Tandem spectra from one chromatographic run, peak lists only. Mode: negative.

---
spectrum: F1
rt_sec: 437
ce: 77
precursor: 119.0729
mz: [72.064,76.970,89.035,119.073]
int: [113,187,64,10000]

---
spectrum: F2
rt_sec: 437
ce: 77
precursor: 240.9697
mz: [59.014,75.798,131.599,173.870,222.396]
int: [10000,897,1008,955,903]

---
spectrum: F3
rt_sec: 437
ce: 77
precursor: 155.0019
mz: [58.034,79.958,95.601,115.826,132.573]
int: [10000,8674,8185,9101,8817]

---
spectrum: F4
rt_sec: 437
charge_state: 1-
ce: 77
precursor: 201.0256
mz: [59.014,119.073,157.036,201.026]
int: [10000,323,713,914]

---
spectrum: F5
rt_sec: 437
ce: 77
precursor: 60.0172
mz: [60.017]
int: [10000]

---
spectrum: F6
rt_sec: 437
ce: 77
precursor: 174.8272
mz: [59.473,70.127,91.932,174.828]
int: [236,173,203,10000]

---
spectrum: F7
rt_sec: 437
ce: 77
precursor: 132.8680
mz: [41.524,69.492,83.979,91.851,95.390,97.837,124.745,132.868]
int: [180,152,152,218,189,159,171,10000]

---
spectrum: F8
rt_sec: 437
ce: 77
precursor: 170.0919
mz: [72.009,132.868,134.866,153.065,170.092]
int: [4966,2335,8706,10000,6636]

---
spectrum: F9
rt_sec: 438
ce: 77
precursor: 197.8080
mz: [61.988,160.842,162.839,197.808]
int: [3333,3855,10000,4463]

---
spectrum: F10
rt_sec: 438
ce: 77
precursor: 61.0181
mz: [61.018]
int: [10000]

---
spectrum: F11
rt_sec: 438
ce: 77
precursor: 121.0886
mz: [42.473,57.668,61.271,121.089]
int: [140,145,119,10000]

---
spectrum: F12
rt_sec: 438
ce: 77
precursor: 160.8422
mz: [49.190,54.208,58.705,62.452,83.837,160.842]
int: [251,265,251,275,274,10000]

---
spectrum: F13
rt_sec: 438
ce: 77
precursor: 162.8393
mz: [89.910,133.238,139.414,162.839]
int: [347,326,286,10000]

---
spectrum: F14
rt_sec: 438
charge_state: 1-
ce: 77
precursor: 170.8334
mz: [40.952,56.078,70.031,109.993,170.834]
int: [69,56,58,60,10000]

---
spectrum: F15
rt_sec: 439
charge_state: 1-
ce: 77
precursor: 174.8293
mz: [48.152,59.014,61.041,72.390,111.793,158.228,174.828]
int: [112,164,129,137,117,120,10000]

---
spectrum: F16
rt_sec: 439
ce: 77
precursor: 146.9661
mz: [45.994,61.988,70.098,139.997]
int: [627,10000,370,352]

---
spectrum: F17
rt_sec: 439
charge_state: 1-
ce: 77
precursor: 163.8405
mz: [55.060,66.926,121.930,137.083,163.841]
int: [337,334,352,348,10000]

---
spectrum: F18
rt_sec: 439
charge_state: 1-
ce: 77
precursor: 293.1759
mz: [69.919,71.014,148.053,192.116,193.160,201.170,220.147,221.155,236.106,249.191]
int: [350,459,542,451,377,322,5161,10000,5098,328]

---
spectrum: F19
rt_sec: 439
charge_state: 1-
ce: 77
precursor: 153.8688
mz: [40.629,44.419,47.999,58.547,64.737,137.634,138.561,153.869]
int: [376,384,5708,418,387,341,383,10000]

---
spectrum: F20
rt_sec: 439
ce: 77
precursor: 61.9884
mz: [45.994,61.988]
int: [690,10000]

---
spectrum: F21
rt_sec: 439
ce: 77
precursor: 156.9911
mz: [49.191,59.014,59.685,61.989,143.535]
int: [582,10000,453,1957,529]

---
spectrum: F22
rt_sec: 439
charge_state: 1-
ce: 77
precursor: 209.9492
mz: [61.988,209.949]
int: [10000,1240]

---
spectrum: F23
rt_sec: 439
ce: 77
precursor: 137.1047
mz: [65.945,99.926,133.034,137.105]
int: [308,2212,298,10000]

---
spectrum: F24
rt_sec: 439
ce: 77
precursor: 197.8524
mz: [61.988,160.842,162.839]
int: [2336,3745,10000]

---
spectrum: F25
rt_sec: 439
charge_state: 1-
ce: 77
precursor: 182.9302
mz: [45.994,61.988,182.930]
int: [338,10000,2126]

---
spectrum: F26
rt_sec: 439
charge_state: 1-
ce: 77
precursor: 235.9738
mz: [59.014,94.931,177.092]
int: [10000,624,1034]

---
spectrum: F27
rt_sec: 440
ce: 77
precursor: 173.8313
mz: [40.923,43.601,45.694,92.172,111.104,122.382,173.831]
int: [898,795,797,768,775,887,10000]

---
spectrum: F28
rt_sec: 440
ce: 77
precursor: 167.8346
mz: [132.868,167.835]
int: [3298,10000]

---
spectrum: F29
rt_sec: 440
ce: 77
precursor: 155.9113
mz: [45.994,61.988,155.911]
int: [327,10000,3152]

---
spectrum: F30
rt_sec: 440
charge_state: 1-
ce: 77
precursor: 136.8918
mz: [99.926,136.892]
int: [1138,10000]

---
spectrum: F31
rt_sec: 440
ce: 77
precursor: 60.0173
mz: [60.017]
int: [10000]

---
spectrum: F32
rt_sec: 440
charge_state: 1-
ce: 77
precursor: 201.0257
mz: [59.014,157.036,201.026]
int: [10000,624,489]

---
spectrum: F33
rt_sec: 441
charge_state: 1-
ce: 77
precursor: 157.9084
mz: [45.994,61.988,157.908]
int: [351,10000,3318]

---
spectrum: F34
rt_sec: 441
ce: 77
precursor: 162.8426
mz: [46.021,54.079,162.841]
int: [91,82,10000]

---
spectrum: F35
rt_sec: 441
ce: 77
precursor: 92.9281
mz: [47.036,50.987,59.036,92.928]
int: [639,590,580,10000]

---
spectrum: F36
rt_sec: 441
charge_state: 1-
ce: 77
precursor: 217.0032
mz: [59.014,174.993,217.004]
int: [10000,2961,869]

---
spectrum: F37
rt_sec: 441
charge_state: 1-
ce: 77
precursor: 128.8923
mz: [109.130,128.892]
int: [53,10000]

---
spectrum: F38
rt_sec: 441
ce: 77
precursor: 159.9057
mz: [45.994,61.988,159.906]
int: [422,10000,3562]

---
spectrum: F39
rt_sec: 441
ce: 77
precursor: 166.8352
mz: [76.970,148.973,166.836]
int: [453,462,10000]

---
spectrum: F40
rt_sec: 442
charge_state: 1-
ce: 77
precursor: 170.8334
mz: [49.944,128.901,170.833]
int: [72,114,10000]

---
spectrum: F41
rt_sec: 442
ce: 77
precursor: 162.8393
mz: [45.656,58.221,72.345,82.314,126.899,162.841]
int: [104,103,105,110,119,10000]

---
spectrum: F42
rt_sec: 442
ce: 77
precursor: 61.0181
mz: [61.018]
int: [10000]

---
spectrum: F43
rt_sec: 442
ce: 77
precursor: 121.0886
mz: [82.070,94.048,121.089]
int: [161,196,10000]

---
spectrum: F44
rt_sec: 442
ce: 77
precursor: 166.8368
mz: [55.058,76.971,148.974,166.836]
int: [287,309,759,10000]

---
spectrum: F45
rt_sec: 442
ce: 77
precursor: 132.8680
mz: [68.976,124.040,132.868]
int: [190,171,10000]

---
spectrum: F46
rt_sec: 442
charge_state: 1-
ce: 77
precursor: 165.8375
mz: [113.107,165.838]
int: [93,10000]

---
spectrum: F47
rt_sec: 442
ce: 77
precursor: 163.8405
mz: [92.067,95.959,163.840]
int: [140,126,10000]

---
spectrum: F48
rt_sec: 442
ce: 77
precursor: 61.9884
mz: [45.994,61.988]
int: [676,10000]

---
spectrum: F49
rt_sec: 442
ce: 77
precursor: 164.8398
mz: [76.071,85.909,98.648,164.839]
int: [204,190,174,10000]

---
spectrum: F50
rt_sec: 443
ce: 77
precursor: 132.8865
mz: [69.806,132.887]
int: [103,10000]

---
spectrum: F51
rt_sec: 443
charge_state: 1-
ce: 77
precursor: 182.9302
mz: [45.993,61.988,182.930]
int: [286,10000,2812]

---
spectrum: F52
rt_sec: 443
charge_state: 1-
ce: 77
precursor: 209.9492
mz: [61.988,209.949]
int: [10000,2191]

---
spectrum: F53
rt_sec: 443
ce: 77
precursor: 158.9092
mz: [61.988,116.929,158.909]
int: [10000,1115,3176]

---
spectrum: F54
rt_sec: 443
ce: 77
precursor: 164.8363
mz: [42.678,69.483,164.839]
int: [191,215,10000]

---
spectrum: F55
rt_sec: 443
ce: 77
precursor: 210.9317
mz: [47.253,61.988,71.835,96.629,98.542,160.915]
int: [631,10000,604,652,677,562]

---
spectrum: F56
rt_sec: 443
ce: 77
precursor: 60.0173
mz: [59.014,60.017]
int: [52,10000]

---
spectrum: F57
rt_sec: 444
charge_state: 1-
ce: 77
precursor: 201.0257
mz: [59.014,157.036,201.026]
int: [10000,723,494]

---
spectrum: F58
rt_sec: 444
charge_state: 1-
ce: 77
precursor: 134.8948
mz: [99.926,134.895]
int: [1052,10000]

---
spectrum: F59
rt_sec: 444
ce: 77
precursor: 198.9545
mz: [54.378,180.944,198.954]
int: [787,1748,10000]

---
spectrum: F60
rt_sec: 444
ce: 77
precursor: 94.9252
mz: [45.221,76.970,94.925]
int: [861,2329,10000]

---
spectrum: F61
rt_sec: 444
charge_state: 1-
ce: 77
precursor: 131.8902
mz: [47.503,47.772,52.449,65.982,68.289,123.883,131.890]
int: [299,304,285,326,297,320,10000]

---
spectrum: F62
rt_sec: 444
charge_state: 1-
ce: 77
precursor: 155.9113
mz: [45.993,61.988,155.911]
int: [255,10000,5610]

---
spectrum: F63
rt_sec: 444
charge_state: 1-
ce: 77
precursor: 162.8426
mz: [41.277,162.840]
int: [142,10000]

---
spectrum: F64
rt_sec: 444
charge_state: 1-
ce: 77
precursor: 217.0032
mz: [59.014,121.956,174.993,217.004]
int: [10000,271,2725,362]

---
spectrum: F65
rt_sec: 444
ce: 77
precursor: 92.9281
mz: [44.389,46.243,77.460,92.928]
int: [529,621,559,10000]

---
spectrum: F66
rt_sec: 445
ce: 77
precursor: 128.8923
mz: [128.859,128.866,128.892,128.931]
int: [52,77,10000,58]

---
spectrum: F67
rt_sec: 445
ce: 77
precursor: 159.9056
mz: [45.994,47.986,61.988,159.906]
int: [387,227,10000,4746]

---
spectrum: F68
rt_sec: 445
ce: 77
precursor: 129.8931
mz: [49.068,60.409,74.788,98.459,129.893]
int: [285,313,291,273,10000]

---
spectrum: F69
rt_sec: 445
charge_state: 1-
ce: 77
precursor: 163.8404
mz: [40.047,53.043,157.925,163.841]
int: [112,95,116,10000]

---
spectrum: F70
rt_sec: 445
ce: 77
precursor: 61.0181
mz: [61.018]
int: [10000]

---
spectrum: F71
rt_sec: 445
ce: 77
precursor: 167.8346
mz: [42.158,52.898,53.253,53.445,55.275,68.637,132.869,167.835]
int: [544,601,548,551,457,526,1915,10000]

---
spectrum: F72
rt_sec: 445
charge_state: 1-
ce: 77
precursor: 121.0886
mz: [74.032,107.025,121.089]
int: [287,269,10000]

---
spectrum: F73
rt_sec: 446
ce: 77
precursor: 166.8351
mz: [66.153,148.974,166.836]
int: [575,1118,10000]

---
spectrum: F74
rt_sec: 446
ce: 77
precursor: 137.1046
mz: [99.926,137.105]
int: [1582,10000]

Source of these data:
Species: Escherichia coli
Instrument: Thermo Orbitrap Exploris 240
Time: 2 h
Strain: clinical isolate
Material: bacterial cell pellet
Dose: 4x MIC
Dataset: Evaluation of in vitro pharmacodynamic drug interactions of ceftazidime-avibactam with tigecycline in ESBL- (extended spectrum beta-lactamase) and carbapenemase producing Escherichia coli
